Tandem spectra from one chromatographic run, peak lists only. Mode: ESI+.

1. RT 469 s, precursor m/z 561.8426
561.8456	100
168.1025	8
406.7495	5
140.1047	4
407.2506	3
281.1860	2
547.8370	2
336.7041	2
394.2772	2
483.2838	2
169.1021	2
253.1950	2
394.2331	2
392.1797	2
156.1018	2
548.3431	1
338.2046	1
484.2983	1
337.6990	1
343.7109	1
371.7339	1
383.2076	1
385.2275	1
421.7550	1
520.8250	1
548.8605	1
478.2926	1
506.2903	1

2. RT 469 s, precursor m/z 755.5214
755.5273	100
752.5379	3
725.5172	3
723.4976	3
726.5123	3
554.8456	2
561.8472	2
574.4216	1

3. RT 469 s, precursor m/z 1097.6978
1084.7372	100
561.8456	83
1093.7076	68
562.3469	63
1085.7386	58
1094.7040	38
554.8398	37
1092.7041	35
562.8461	18
555.3409	17
1095.7224	17
1086.7437	15
553.8538	12
555.8376	12
676.4663	11
554.3575	8
1097.7118	6
677.4657	5
451.3334	5
409.2826	5
407.2630	4

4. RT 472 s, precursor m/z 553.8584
551.3563	100
553.8634	82
552.3575	33
168.1010	20
497.3214	10
542.8732	8
470.3176	7
490.3106	7
227.1820	6
505.3293	5
414.7445	5
543.3725	5
547.3323	4

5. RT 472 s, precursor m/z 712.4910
712.4938	100
680.4364	10
710.4845	10
679.4349	7
709.4933	7
376.1951	6
519.2883	6
210.1706	6
708.5058	5
682.5018	5
684.5276	5
173.1338	5
561.8469	5
195.1395	4
681.4251	4
709.4427	4

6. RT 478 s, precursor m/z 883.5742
561.8467	100
562.3475	66
562.8492	19
563.3474	8
563.8451	7

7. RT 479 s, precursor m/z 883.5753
561.8458	100
562.3486	72
562.8481	26
563.3506	8
563.8452	4

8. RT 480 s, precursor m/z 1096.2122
1084.7358	100
1085.7400	42
561.8450	21
553.8563	20
554.3553	14
676.4673	11
554.8571	9
555.3563	6
451.3239	6
563.3785	5
562.3460	5
677.4680	4
635.4475	4
1086.7567	4

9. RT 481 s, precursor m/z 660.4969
137.0947	100
169.1183	95
483.3483	91
611.4485	91
279.1917	73
217.1611	71
451.3168	71
419.2986	65
189.1268	64
271.2044	60
247.1690	59
612.4553	59
331.2204	53
108.0598	49
145.1023	49
213.1536	48
336.2477	48
82.9375	47
175.1137	47
586.9093	47
138.0976	45
170.1085	45
220.1792	42
359.2714	40
222.1483	37
547.3988	37
364.2477	36
196.1468	35

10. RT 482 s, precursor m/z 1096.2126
1084.7378	100
1085.7397	37
561.8439	17
554.3595	15
553.8560	14
676.4669	9
451.3272	7
563.3813	6
789.5435	5
1086.7437	5
409.2780	5
554.8527	5
562.3444	4

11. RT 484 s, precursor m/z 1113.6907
1108.7242	100
1109.7292	87
570.8326	62
569.8311	43
571.8325	40
571.3327	36
570.3331	33
1110.7288	30
572.3342	17
1111.7070	13
1113.6899	7
573.8352	6
572.8256	6
569.3428	6
1084.7356	4

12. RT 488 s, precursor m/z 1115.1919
570.8316	100
571.3313	85
569.8317	65
571.8316	64
570.3344	43
572.3303	28
1110.7285	27
1111.7365	23
572.8344	17
573.3271	14
1112.7023	12
569.3347	11
1113.1943	11
1112.1924	9
1115.2056	8
573.8279	8
1109.7019	5
562.3503	5
1084.7499	4

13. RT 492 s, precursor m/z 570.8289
570.8342	100
168.1004	23
140.1075	10
352.2082	10
332.1878	9
366.2085	9
360.1872	9
568.8443	7
482.2224	7
347.6535	6
409.2799	6
388.2234	6
332.6630	6
326.6867	6
324.6875	6
340.6949	6
351.2046	6
395.2000	6
411.1913	6
440.7388	6
313.6731	5
444.7604	5
170.1180	5
410.2300	5
129.9997	5
333.1783	5
389.2365	5
404.2243	5

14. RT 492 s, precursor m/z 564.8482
561.8461	100
562.3478	85
562.8488	37
168.1014	10
564.8513	7
140.1073	6
406.7507	4

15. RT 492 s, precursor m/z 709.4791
709.4852	100
561.8353	7
656.0023	7
680.4454	5
707.4897	5

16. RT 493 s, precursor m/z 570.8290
570.8315	100
168.1013	23
403.2170	12
404.2230	11
409.2392	11
375.7090	11
289.1574	10
383.1821	10
106.0719	9
568.2865	9
493.7894	9
388.7342	8
389.7256	8
568.8519	8
288.1520	8
360.1889	8
428.1674	8
156.1002	7
227.1811	7
254.1139	7
396.1847	7
567.8565	7
292.0883	7
353.7002	7
404.7214	7
412.1613	7
339.2034	7
389.2172	7

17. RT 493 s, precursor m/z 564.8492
561.8455	100
562.3472	84
562.8481	41
564.8558	15
168.1008	12
406.7545	6
253.1917	4

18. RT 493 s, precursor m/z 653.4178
650.4590	100
653.4231	89
651.4612	41
621.3916	19
589.3693	8
581.8325	7
535.3094	7
539.3757	6
536.3214	6
624.4642	5
137.1008	5
622.3986	5
561.8436	5
255.1276	5
621.4529	4

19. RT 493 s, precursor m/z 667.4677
667.4744	100
665.4573	38
643.2782	5
570.2001	5
189.1223	5
188.1396	3
650.4626	3
665.5548	3
635.4532	3

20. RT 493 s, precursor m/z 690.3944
690.4019	100
665.3902	25
631.3578	24
599.3375	21
535.2778	19
507.2771	18
567.3136	17
137.0959	16
687.5275	16
601.3440	15
633.3797	15
258.0552	14
663.3794	14
317.1129	13
203.1479	13
369.1369	12
539.2928	12
421.1982	11
686.5016	11
111.0784	11
537.2907	11
443.2286	11
571.3133	10
316.0934	10
278.0598	10
344.1178	9
566.2889	9
260.0564	9

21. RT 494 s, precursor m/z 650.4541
650.4597	100
621.3937	14
623.4455	7
471.2934	5
357.1660	5
648.4692	5
384.8033	4
301.2101	4
312.1213	4
324.7051	4
283.1604	4
285.2190	4
577.3699	4
155.1069	4
325.2519	3
561.8530	3
439.3055	3
527.2787	3
594.3936	3
589.3658	3
592.3975	3

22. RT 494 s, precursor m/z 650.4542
650.4604	100
621.3909	7
535.3115	5
472.3067	5
594.4468	4
623.4510	4
471.3076	4
438.3658	3
503.3414	3
648.4620	3
622.4066	3
333.7262	3
439.2865	3
137.0952	2
138.0961	2
155.1073	2

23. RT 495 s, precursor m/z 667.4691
667.4743	100
665.4579	16
621.3960	4
240.1244	4
502.7838	4
137.0963	3
642.3100	3
664.4811	2

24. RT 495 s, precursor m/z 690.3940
690.4000	100
631.3569	26
663.3887	19
601.3530	16
569.3250	14
665.3911	13
599.3256	12
473.2442	11
335.1229	10
263.0703	10
233.0611	10
137.0955	9
370.1514	9
567.3075	9
535.2847	8
284.0647	8
632.3476	8
633.3635	8
391.1849	8
401.1534	8
451.1919	8
600.3338	8
108.9402	7
503.2471	7
687.5328	7
258.0540	7
175.9939	7
210.0436	7

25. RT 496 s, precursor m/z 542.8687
542.8730	100
338.2426	53
168.1003	47
211.1425	39
185.1272	39
227.1750	38
142.0850	29
128.1074	25
183.1493	24
486.3297	24
114.0910	22
283.2018	21
156.1016	19
298.2121	18
296.1918	14
281.1844	14
450.2908	14
426.3093	14
135.0786	12
157.1033	12
541.3002	12
373.2470	11
486.8253	11
186.1091	10
170.1184	10
451.3246	10
158.1170	9
422.3028	9

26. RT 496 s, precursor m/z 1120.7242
1120.7351	100
1118.7219	6
163.1306	5
570.8326	4
448.2777	4

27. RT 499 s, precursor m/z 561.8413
561.8466	100
406.7481	16
168.1044	14
407.2464	10
534.3338	8
282.1910	7
385.7293	7
410.1965	7
434.7592	7
496.3122	7
520.3096	7
163.1176	7
380.0976	7
97.0606	6
261.2245	6
421.7715	6
513.9543	6
422.2605	6
140.1075	6
455.7644	5
137.0931	5
147.0880	5
283.2078	5
547.8496	5
135.0807	5
295.1486	5
371.2438	5
394.2731	5

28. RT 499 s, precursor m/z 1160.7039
308.1959	100
440.2769	88
408.2493	34
311.1957	27
216.1250	25
184.0998	21
945.6025	21
818.4981	15
312.1983	14
1160.6971	14
441.2829	13
721.4710	13
309.1975	13
409.2515	13
343.2241	12
946.6047	12
819.5043	10
820.5018	9
714.5336	8
442.2845	8
704.4440	7
1122.6948	7
703.4265	6
555.3459	6
253.1498	6
211.1490	5
1106.7028	5
310.1977	5

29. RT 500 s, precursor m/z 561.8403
561.8464	100
406.7512	26
168.1026	15
559.3606	12
337.2125	12
196.1435	12
195.1393	11
559.8538	10
196.1240	9
182.1201	8
483.2902	8
97.0644	8
385.7287	8
552.8482	8
319.1705	8
407.7579	7
558.8663	7
548.3304	7
215.1101	6
390.1807	6
194.1169	5

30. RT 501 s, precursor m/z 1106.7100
1106.7197	100
562.3391	4
569.8492	3
976.7420	3
562.8476	2
409.2751	2
679.5034	2
672.7495	2
549.4937	2
564.3920	2
708.4910	2
868.2043	2
678.4746	2
410.2769	2
712.4852	2
568.8646	2
263.1674	1

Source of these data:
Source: Cyanobacteria
Instrument: maXis
Preparation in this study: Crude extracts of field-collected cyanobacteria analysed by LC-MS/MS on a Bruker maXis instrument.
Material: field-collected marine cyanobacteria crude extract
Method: maXis LC-MS/MS
Data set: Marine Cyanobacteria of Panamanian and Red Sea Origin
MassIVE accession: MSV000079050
